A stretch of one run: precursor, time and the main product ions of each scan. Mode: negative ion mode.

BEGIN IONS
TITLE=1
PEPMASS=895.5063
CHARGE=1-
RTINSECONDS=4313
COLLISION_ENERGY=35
423.3842 1
424.6533 1
435.3284 1
439.4611 29
440.4836 7
441.4689 17
509.4611 100
510.4620 34
537.5644 7
538.5796 2
581.3068 18
582.4871 5
599.4703 21
600.4124 6
687.4541 13
688.4415 7
706.1728 1
731.6591 3
749.5276 7
750.5831 2
833.5137 16
834.5643 6
851.6075 3
852.6989 2
877.4858 70
878.5319 25
END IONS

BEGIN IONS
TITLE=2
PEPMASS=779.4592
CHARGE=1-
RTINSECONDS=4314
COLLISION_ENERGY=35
407.3665 1
423.4777 1
439.4692 23
441.4390 12
509.5310 100
537.5779 6
581.3891 5
599.5259 29
617.4878 2
END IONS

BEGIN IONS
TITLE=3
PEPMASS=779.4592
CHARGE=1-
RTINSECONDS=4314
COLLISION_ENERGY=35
279.1278 2
423.4269 2
439.4877 19
441.4913 12
442.5258 6
509.4845 100
510.4434 44
511.1408 1
537.5656 5
538.5831 2
581.5331 7
582.4694 2
599.4673 24
600.5040 10
617.5048 2
717.4648 1
762.6911 1
END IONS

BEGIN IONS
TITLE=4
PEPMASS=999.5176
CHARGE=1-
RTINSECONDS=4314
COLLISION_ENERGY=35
380.0966 3
395.3016 6
426.1938 6
543.4792 14
581.3181 3
602.7839 3
653.8599 4
658.6532 5
668.5219 6
673.7039 4
719.6947 17
804.3463 6
817.2936 11
819.4238 7
837.6790 7
854.7902 4
864.3771 11
870.7269 9
893.5334 49
895.3604 6
898.7455 13
911.2369 16
925.6135 6
937.3846 19
940.6354 11
941.4257 18
954.5636 6
955.3818 29
959.8481 10
963.6947 14
968.3765 9
969.6749 20
981.4399 100
982.6547 9
END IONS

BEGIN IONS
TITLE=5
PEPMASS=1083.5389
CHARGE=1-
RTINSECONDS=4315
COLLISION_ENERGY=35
546.4772 14
583.5388 13
587.6613 38
601.3740 32
616.4822 12
640.7463 24
673.5363 26
727.5493 61
743.5893 20
760.5966 14
838.3176 22
849.4418 74
854.7100 20
867.0692 47
898.0342 51
910.8146 23
921.8032 16
943.6414 37
968.0408 24
968.7773 24
969.7372 46
972.6812 40
981.8500 30
996.3278 37
1019.9822 13
1028.6812 35
1035.3314 21
1038.7134 31
1039.7556 62
1041.3783 18
1054.0139 55
1061.3032 100
1064.3630 73
1065.2441 27
1067.4822 17
1069.2688 13
END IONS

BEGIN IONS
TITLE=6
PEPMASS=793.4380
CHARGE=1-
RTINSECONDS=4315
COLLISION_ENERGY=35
231.1291 2
319.0167 4
329.3544 2
390.3854 4
392.4218 2
407.4186 10
435.4549 13
453.3881 4
455.4529 31
456.8796 2
462.7816 4
473.5569 3
493.7475 2
495.4501 10
497.0410 4
523.4249 15
533.3152 2
551.5118 15
613.5491 100
631.6544 12
633.6617 5
653.7983 3
677.4660 3
704.3717 2
705.4504 4
731.5251 4
732.4520 8
733.4705 2
748.5211 23
749.4977 13
761.4624 8
763.5667 5
774.5570 13
775.4998 18
776.5679 4
783.6320 4
END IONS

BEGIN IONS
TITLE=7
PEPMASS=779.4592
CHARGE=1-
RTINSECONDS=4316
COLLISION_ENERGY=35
425.2904 1
439.4266 19
440.4745 7
441.4879 10
442.4782 5
509.4827 100
510.4623 43
511.3874 2
537.4351 6
538.6256 2
554.2201 1
581.3201 4
582.3840 2
599.5394 25
600.4901 9
617.5621 3
618.4773 1
717.4820 1
718.7801 1
735.4111 1
END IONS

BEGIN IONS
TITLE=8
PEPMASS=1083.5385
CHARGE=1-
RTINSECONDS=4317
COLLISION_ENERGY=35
480.6513 11
516.0161 7
709.3329 9
725.5161 21
739.6143 26
741.4714 30
779.6603 5
822.8130 42
823.7124 8
824.5869 13
830.1541 20
856.6760 12
902.2787 41
944.0765 25
951.5142 9
953.6310 9
955.4637 10
965.5894 9
978.6895 7
982.7502 14
1013.4014 11
1021.5658 13
1024.6760 30
1038.6235 32
1039.4081 100
1059.2733 20
1063.2267 19
1065.4944 36
END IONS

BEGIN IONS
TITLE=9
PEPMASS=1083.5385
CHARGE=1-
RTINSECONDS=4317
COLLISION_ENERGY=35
440.2906 15
467.2564 10
538.2878 9
581.4749 20
614.4164 11
630.2560 18
633.4967 6
657.6755 20
724.7064 9
748.7059 11
753.0043 10
755.3445 14
800.2021 19
822.3545 19
897.6194 9
906.7142 37
909.8235 12
933.6128 14
941.8799 11
957.4513 44
967.7445 20
978.7778 17
994.9188 12
995.5560 36
1039.7234 29
1040.6940 93
1052.0891 32
1054.5808 38
1060.1991 11
1066.0110 38
1066.8666 100
END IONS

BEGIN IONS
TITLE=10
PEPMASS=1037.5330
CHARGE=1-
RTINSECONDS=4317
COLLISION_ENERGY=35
371.3616 2
437.5264 6
453.3622 2
457.5488 7
479.5147 3
551.4799 4
563.4662 5
571.5488 4
583.4371 20
651.5297 19
654.0552 2
667.6333 3
677.6563 1
679.9331 3
697.1848 5
703.4948 15
721.4150 4
723.1952 5
741.5082 43
759.5634 3
779.7325 2
815.0280 2
829.4885 2
849.3855 28
867.7651 2
873.4780 3
891.4081 5
894.5560 2
911.4535 20
919.6222 5
937.5499 100
975.6692 3
993.4626 6
995.5588 9
1018.5702 7
1019.4608 70
END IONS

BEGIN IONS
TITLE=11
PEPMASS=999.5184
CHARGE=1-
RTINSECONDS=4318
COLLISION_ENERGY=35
338.3275 8
409.3879 12
509.7592 24
567.3840 10
639.5983 11
641.5089 14
654.3025 18
658.7303 14
684.2412 12
701.4932 24
752.7725 22
779.6366 14
790.8074 10
792.3922 8
801.8931 10
809.4222 8
812.0939 20
840.5861 8
869.7922 20
871.0897 16
872.7483 14
874.7017 9
893.3837 42
895.6017 15
913.6583 61
936.8892 16
941.4624 36
954.5488 26
955.6429 100
963.5210 25
967.7313 8
968.5386 11
969.4669 29
980.5465 17
981.5103 44
982.8800 8
END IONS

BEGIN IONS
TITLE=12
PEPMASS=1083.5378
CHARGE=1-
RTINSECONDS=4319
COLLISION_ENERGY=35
359.4113 43
447.0740 15
546.6998 11
568.5577 52
584.3164 21
586.4510 47
593.2863 44
651.1514 45
699.6353 10
722.8672 23
742.5914 10
889.8730 23
921.5372 15
953.5405 12
976.0160 69
1008.8564 11
1024.5398 23
1038.4248 23
1039.4264 100
1049.9844 81
1052.4382 22
1066.1667 68
END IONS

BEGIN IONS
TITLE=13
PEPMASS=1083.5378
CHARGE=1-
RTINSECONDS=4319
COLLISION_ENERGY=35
568.5054 7
579.6571 14
611.4544 18
625.5591 16
692.3309 7
724.3662 5
785.3653 29
810.2008 15
816.5912 28
818.6714 8
840.3706 10
854.5316 37
865.8804 8
867.0704 18
883.4117 17
903.2058 19
909.6158 14
951.9469 14
955.4796 25
967.6661 10
968.4265 5
982.5902 4
1022.4757 11
1037.6594 50
1039.7466 100
1040.7241 50
1048.3513 43
1050.3849 12
1054.7764 30
1065.6211 6
1066.6461 73
1067.4912 10
END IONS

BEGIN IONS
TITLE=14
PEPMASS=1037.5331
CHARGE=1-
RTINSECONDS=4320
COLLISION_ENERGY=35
394.9884 2
435.1364 5
437.4439 4
457.4119 11
553.5288 2
563.5889 4
571.5337 5
581.6859 1
583.5099 10
597.3071 2
651.5265 20
653.5981 2
666.7861 1
697.5435 1
703.4584 23
721.4857 9
723.2357 4
741.5114 60
747.2242 1
759.3788 2
849.5461 25
873.4338 1
891.0021 1
891.6279 12
911.5063 11
919.5129 2
936.9984 4
937.6650 100
953.4211 2
992.6219 2
995.5940 11
1007.8479 2
1014.0524 2
1018.9050 6
1019.5071 63
1022.4125 1
END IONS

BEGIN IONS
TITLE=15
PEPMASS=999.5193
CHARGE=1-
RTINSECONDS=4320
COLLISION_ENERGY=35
312.0639 12
460.1453 10
513.6954 28
555.4464 30
556.4858 17
594.6283 18
598.6228 25
615.5673 39
649.7219 27
671.8413 26
698.4628 25
700.4942 12
724.4553 23
733.2240 16
740.4891 8
793.8373 16
797.7797 10
799.5192 18
826.4559 14
833.6932 10
852.6296 25
870.1008 27
895.7041 8
910.6306 8
916.4468 8
941.4742 47
954.1475 13
954.8635 44
955.7355 29
959.4911 9
963.6196 21
967.6672 14
968.7061 11
977.3020 100
980.9226 29
981.6176 39
END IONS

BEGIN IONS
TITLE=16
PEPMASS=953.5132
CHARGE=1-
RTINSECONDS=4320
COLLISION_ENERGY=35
425.5034 1
437.5258 4
457.4531 9
525.6895 6
553.3560 2
571.4125 7
597.2783 2
615.4954 19
636.2993 2
703.5250 28
721.5177 3
747.6066 3
765.4796 9
849.4753 100
853.2098 1
867.6639 2
891.2613 1
893.5037 27
907.4896 1
908.6271 15
909.6542 13
911.5972 77
922.0256 1
934.6859 5
935.4518 14
936.4890 1
939.2461 1
END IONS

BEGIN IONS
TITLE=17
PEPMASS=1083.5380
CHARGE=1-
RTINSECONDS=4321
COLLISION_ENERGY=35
372.2095 18
434.4098 11
436.3885 11
448.3938 13
547.2970 11
622.2328 24
630.2256 7
684.5428 18
691.3491 10
715.4880 10
744.2952 25
780.4094 9
811.0234 6
831.3636 100
840.6580 17
876.8324 11
922.2725 29
935.6694 23
966.6125 16
967.6720 51
982.9144 15
985.1295 22
996.8826 31
1011.4855 40
1020.4955 39
1022.6609 52
1039.4540 22
1040.6039 55
1046.3942 14
1049.7991 38
1054.1725 91
1066.3220 92
1067.1669 30
1069.0265 32
END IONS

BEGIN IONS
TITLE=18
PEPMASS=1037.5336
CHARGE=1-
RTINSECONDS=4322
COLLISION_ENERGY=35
391.2743 2
409.4505 3
437.4846 6
457.4757 12
499.5519 1
525.6473 2
535.6278 3
551.3465 2
553.2832 2
563.5222 5
571.3591 5
583.5682 19
615.4710 2
648.5803 2
651.5244 14
661.4984 2
697.4568 3
703.5673 20
721.5493 5
723.2614 8
730.4311 1
741.5048 53
829.5033 2
834.7758 3
849.5906 32
867.5557 2
873.6252 6
891.5834 18
911.6389 19
937.5604 100
975.6337 2
992.7162 2
993.6765 4
995.7006 15
1001.8025 1
1019.4688 75
END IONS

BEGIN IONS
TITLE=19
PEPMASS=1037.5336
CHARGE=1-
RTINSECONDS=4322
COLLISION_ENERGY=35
437.4585 6
457.4685 31
458.5145 11
551.3774 7
553.3618 3
563.6201 6
564.5984 5
571.2945 6
583.4498 18
584.4469 5
651.5023 26
652.4415 10
680.2581 3
703.5084 29
704.6616 7
721.5226 8
722.5021 4
723.2491 8
724.4052 6
741.4792 68
742.5457 33
849.5061 59
850.5806 16
874.4763 5
891.5018 13
892.6017 13
911.5399 15
912.5940 14
937.5920 94
938.5399 79
975.7411 3
995.4103 12
996.4553 5
1019.4733 100
1020.4890 94
1021.1069 4
END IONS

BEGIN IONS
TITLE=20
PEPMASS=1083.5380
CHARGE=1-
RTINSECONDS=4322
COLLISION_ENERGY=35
405.2963 13
497.0373 13
527.6389 9
639.7482 11
641.3358 18
656.8665 13
701.6409 21
716.0082 13
738.7344 14
808.9362 10
814.3131 16
842.6783 8
852.7114 12
870.6379 19
893.5941 34
908.4872 37
911.7874 31
933.9091 17
954.5500 58
984.8391 16
986.6384 11
995.7046 50
997.7947 15
1011.4806 47
1024.9377 23
1026.4294 19
1031.9692 34
1040.6804 41
1041.7216 18
1045.6505 94
1049.6338 22
1053.4291 29
1054.4841 20
1061.7478 40
1066.0286 23
1067.3453 100
END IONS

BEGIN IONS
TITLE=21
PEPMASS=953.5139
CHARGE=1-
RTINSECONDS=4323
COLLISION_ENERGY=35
409.4755 1
437.4702 2
455.3539 1
457.4819 15
525.5294 3
553.2766 3
571.5010 4
597.3987 2
615.5560 17
633.4716 2
703.4764 37
721.5095 4
747.5152 5
765.5275 6
807.5549 1
849.4932 100
867.4494 3
875.5980 2
890.0602 1
892.8939 2
893.5857 31
906.7476 1
908.6538 13
909.6444 7
911.4933 70
934.5949 3
935.4024 12
END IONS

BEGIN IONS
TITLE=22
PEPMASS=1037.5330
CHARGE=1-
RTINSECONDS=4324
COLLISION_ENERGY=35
437.3648 4
457.4899 22
551.4963 2
563.3613 6
564.3468 3
571.5999 3
583.3976 15
584.5352 6
651.5779 24
652.5657 7
679.5283 4
697.4927 4
698.7135 5
703.4645 30
704.5149 9
721.4993 7
723.4030 8
724.3260 2
741.4487 78
742.4373 28
849.5146 43
850.4465 24
867.4111 3
874.5637 5
891.5566 14
892.4813 10
911.5531 16
912.6335 12
919.6106 3
937.5060 100
938.5538 70
995.0415 5
995.7677 9
996.6647 5
1019.4973 88
1020.5383 56
END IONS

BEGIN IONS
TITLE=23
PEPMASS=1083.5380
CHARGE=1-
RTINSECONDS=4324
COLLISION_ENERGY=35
510.4086 15
527.4315 4
609.5657 28
611.9020 5
648.5196 20
697.3649 5
699.8864 21
728.7255 14
751.5869 16
753.8408 7
771.3542 9
794.3732 6
802.5857 24
825.5298 21
856.6812 9
869.5197 16
909.6184 12
911.5668 18
930.1938 16
940.9016 18
941.7974 16
968.7727 5
970.3782 11
979.6158 10
995.7666 10
996.8523 6
1011.1010 16
1039.7908 12
1040.6414 28
1041.6099 63
1045.6929 16
1053.8466 25
1054.6171 20
1055.5940 21
1066.7452 60
1067.6112 100
END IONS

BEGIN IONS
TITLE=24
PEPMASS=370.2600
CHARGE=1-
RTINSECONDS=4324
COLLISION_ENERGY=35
241.2003 1
283.3291 3
308.3635 6
326.3129 2
340.3144 100
352.1855 3
END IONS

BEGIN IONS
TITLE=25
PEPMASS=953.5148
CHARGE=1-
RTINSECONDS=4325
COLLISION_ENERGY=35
391.4805 2
407.3915 1
435.5290 1
437.3755 4
457.4321 10
525.6476 4
553.4922 2
571.4182 6
597.5981 3
615.4669 17
703.5119 30
720.9089 1
721.5836 3
747.0281 1
747.7589 2
765.5763 7
807.9355 1
849.5945 100
853.4983 1
862.5045 1
867.6703 1
893.6085 24
908.7777 9
909.7653 7
911.5414 70
917.5069 1
920.0692 2
923.9478 2
934.5015 2
935.5945 15
END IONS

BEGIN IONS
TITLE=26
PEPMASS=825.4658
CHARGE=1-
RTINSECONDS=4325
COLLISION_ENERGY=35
271.1497 8
279.1721 10
297.0257 9
305.2224 7
361.0031 5
366.4401 6
378.1064 11
401.3721 9
409.4778 7
443.5092 6
483.1789 12
529.3130 5
592.8282 14
595.4113 6
628.4236 14
629.3840 10
633.3731 10
640.4620 11
675.5974 12
693.5684 7
704.6144 15
710.1344 9
728.5533 7
735.7137 19
737.4905 29
762.8992 18
764.5102 7
779.5383 13
780.6378 100
781.5031 65
782.8333 7
792.4357 6
795.4877 41
802.9940 27
806.8727 75
807.7101 17
END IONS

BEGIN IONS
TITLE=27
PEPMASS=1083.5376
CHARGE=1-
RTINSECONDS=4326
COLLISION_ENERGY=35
512.4581 9
609.6697 5
645.2908 5
691.5893 7
694.2616 12
711.9466 3
788.3211 3
794.7318 15
806.8431 15
816.4077 4
839.0713 6
854.7308 10
865.4885 8
905.8114 8
908.6985 4
911.7970 60
928.7155 5
945.2264 9
966.4816 4
970.0892 12
984.8142 8
986.7983 25
1017.8053 30
1023.2068 3
1025.5752 33
1040.5729 48
1042.3894 19
1054.6711 4
1055.6671 29
1067.4203 100
1068.6503 3
END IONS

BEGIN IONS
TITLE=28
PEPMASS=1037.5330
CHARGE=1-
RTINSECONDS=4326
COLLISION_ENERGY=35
457.5018 11
458.3834 5
467.8153 2
552.4935 3
563.3884 3
564.5891 3
583.5229 16
584.5179 8
623.6766 2
651.5036 23
652.6171 20
680.4971 3
697.5963 3
703.4722 17
704.5088 25
721.7083 5
722.5621 2
723.4353 7
724.3953 4
741.4560 76
742.4940 39
760.5216 5
849.4640 31
850.4626 25
868.5820 4
891.5082 9
892.5388 8
911.5579 14
912.5936 16
919.4523 3
937.6088 100
938.5762 62
995.7794 8
996.7688 7
1019.5688 70
1020.5342 47
END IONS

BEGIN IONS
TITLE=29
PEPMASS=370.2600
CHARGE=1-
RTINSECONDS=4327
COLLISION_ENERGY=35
283.2722 3
308.3319 7
326.3867 3
340.2877 100
352.2067 2
END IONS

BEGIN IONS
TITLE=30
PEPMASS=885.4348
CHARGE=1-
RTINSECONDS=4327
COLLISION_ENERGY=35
296.9136 7
329.3150 16
376.4432 13
384.1871 21
389.2565 8
533.0513 8
542.5698 43
558.6603 20
575.5899 11
577.5532 8
601.7357 17
609.1819 16
617.9173 25
623.0869 7
633.4466 18
640.6828 8
653.4858 7
692.7364 6
710.4012 8
737.3901 15
739.9158 8
784.9109 8
798.5792 15
799.6897 12
810.9356 17
819.4318 8
824.5132 14
827.5878 7
832.8510 22
837.7422 7
840.8016 43
841.6476 100
850.8789 13
863.1480 26
866.9793 66
867.5987 60
END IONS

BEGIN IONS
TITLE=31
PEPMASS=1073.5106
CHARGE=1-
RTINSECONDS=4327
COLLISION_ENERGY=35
343.2196 15
439.3770 4
562.4965 24
763.6137 10
788.4674 3
799.1903 5
805.2426 8
849.6719 7
865.2520 11
886.4573 7
897.1785 7
911.5092 15
917.6812 8
923.7926 3
928.6256 14
936.9879 8
965.7932 9
972.6323 7
1001.4404 3
1011.6284 21
1015.7754 14
1028.1509 71
1029.4880 100
1037.4326 38
1039.6487 7
1042.4412 12
1043.6256 24
1049.5419 9
1054.7274 21
1055.5817 41
1056.5148 5
END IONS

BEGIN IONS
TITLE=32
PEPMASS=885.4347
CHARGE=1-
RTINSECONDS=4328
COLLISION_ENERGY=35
296.9365 6
316.8008 7
330.2566 14
457.2000 9
465.5314 10
466.5134 6
512.4026 17
515.6045 8
554.0795 10
574.6029 10
616.6767 19
623.1332 9
631.1785 10
635.4455 16
673.6559 22
720.9977 9
731.3175 14
739.2458 8
745.6392 13
756.7644 9
767.6638 8
770.4467 10
779.8909 6
807.6323 6
811.2329 6
819.6232 7
839.4211 16
840.6671 45
841.6075 39
852.4038 13
854.5827 6
855.3876 27
866.5466 44
867.5082 100
868.1124 23
876.0320 10
END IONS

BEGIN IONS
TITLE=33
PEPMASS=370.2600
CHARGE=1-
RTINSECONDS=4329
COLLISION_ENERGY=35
283.3514 4
326.3611 3
340.3171 100
352.3571 3
END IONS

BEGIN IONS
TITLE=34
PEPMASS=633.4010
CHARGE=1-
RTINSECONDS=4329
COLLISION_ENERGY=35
378.3793 2
383.3108 2
409.4777 22
425.4653 4
449.7073 2
451.5143 6
457.4918 16
460.4212 2
461.0903 2
463.4633 31
471.5519 3
479.4109 2
481.4475 2
489.5286 2
491.4470 4
497.5284 2
499.4230 9
511.5707 13
513.5733 4
525.5777 2
526.5721 2
533.4664 3
535.5652 3
545.6819 2
553.4466 11
557.3172 4
573.5258 14
587.4496 5
589.3033 8
591.4874 2
601.3590 2
601.9655 2
603.4430 2
614.4362 7
615.4160 100
616.6483 2
END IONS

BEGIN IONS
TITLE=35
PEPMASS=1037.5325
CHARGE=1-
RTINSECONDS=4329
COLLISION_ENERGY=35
408.4135 3
457.4912 14
458.4243 10
459.4482 4
478.5378 4
564.4723 5
572.4709 4
583.5366 7
584.3693 8
651.7383 5
652.4792 22
653.5717 6
680.4639 9
703.4418 14
704.4097 27
724.5676 7
725.4660 6
741.4436 15
742.4390 70
743.5444 21
849.7415 25
850.5973 40
851.5718 17
874.4606 3
892.5433 14
893.6101 12
912.4922 12
913.5514 4
937.6458 17
938.5675 98
939.4939 74
976.8997 4
994.5577 4
996.2937 11
1020.4705 100
1021.5555 52
END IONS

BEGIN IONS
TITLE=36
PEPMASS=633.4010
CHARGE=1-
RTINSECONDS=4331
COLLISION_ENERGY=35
291.2901 1
334.3662 1
408.3615 4
409.5014 18
425.4846 2
437.7866 7
451.4744 4
455.5342 13
457.5385 12
463.5353 37
464.3073 1
469.4962 1
472.3065 6
481.3931 4
487.1389 4
491.1719 3
501.3679 2
511.4282 13
513.5910 2
515.5480 5
517.4280 10
529.4949 3
532.7192 3
533.6368 4
535.6458 2
553.4823 17
571.2026 3
573.5312 17
589.3893 2
597.5069 2
601.3629 4
602.4526 2
612.0554 5
614.6064 3
615.4537 100
616.4147 15
END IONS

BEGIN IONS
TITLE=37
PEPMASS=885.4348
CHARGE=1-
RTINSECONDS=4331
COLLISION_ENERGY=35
297.2205 12
341.2393 12
376.1723 12
465.2976 13
466.4403 19
528.6474 9
538.6658 15
540.2879 17
553.7519 14
583.7095 17
589.5068 21
602.2925 37
614.8026 14
627.6168 12
629.4074 14
674.3851 9
712.6156 24
722.9101 16
723.5794 17
756.9857 27
784.7491 11
790.3881 9
804.6312 27
807.0142 15
824.6212 43
840.6468 78
841.4689 69
845.5648 9
849.5460 15
851.6450 14
854.7913 10
855.8400 38
863.2498 12
866.7762 28
867.7405 100
870.0047 25
END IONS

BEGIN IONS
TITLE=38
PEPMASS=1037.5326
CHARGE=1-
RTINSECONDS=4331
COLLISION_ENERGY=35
458.6803 11
459.4940 5
564.6080 6
572.2882 6
583.2230 13
584.4821 8
585.5687 10
652.4542 11
653.4891 13
680.3467 12
698.6780 7
703.4209 7
704.5578 14
705.4471 10
722.5893 7
725.4696 8
741.4581 14
742.5961 34
743.4470 25
849.6765 9
850.5948 20
851.6117 20
892.4794 8
893.5138 8
912.1427 10
913.0804 11
913.7008 7
937.9008 18
938.5336 57
939.5256 100
941.6235 6
976.5459 6
996.7759 12
997.4803 11
1020.6022 56
1021.5175 67
END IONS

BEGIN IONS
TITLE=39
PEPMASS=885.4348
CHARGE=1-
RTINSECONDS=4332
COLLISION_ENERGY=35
327.2203 11
388.0811 17
401.9850 18
516.4550 39
524.6313 33
528.0591 12
542.2386 17
560.4227 35
575.4214 29
602.5585 25
627.3137 12
698.8666 34
706.0842 45
723.7639 37
724.6279 15
725.6247 42
739.1745 13
762.6293 23
769.4362 12
771.6302 14
784.9005 19
786.5453 38
788.0838 11
796.0814 93
804.1601 89
822.7144 17
830.1378 27
839.6396 19
842.2275 69
842.8549 34
844.7424 18
850.4139 19
856.6653 79
864.1924 55
867.7619 47
868.5074 100
END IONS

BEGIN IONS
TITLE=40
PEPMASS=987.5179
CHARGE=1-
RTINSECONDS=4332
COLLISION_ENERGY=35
331.3308 7
454.6816 6
485.7181 13
529.3623 6
592.5262 6
598.2422 23
599.4674 38
611.3483 15
625.3180 8
633.7848 16
645.1765 10
668.6926 8
677.2896 11
746.8173 6
770.5826 8
793.3551 7
797.5009 8
815.4106 6
819.7965 8
832.5194 11
841.9700 17
856.2794 13
873.3860 8
893.5621 15
897.3893 7
910.3212 6
941.6644 21
943.4758 100
949.5774 15
954.6694 7
957.6232 6
962.9307 34
965.9059 32
968.7693 10
969.6331 73
970.4546 8
END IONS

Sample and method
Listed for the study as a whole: food metagenome, blank sample
Acquired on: LTQ-FT (Thermo Fisher Scientific)
Run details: food: Natto; organism: food metagenome
Dataset: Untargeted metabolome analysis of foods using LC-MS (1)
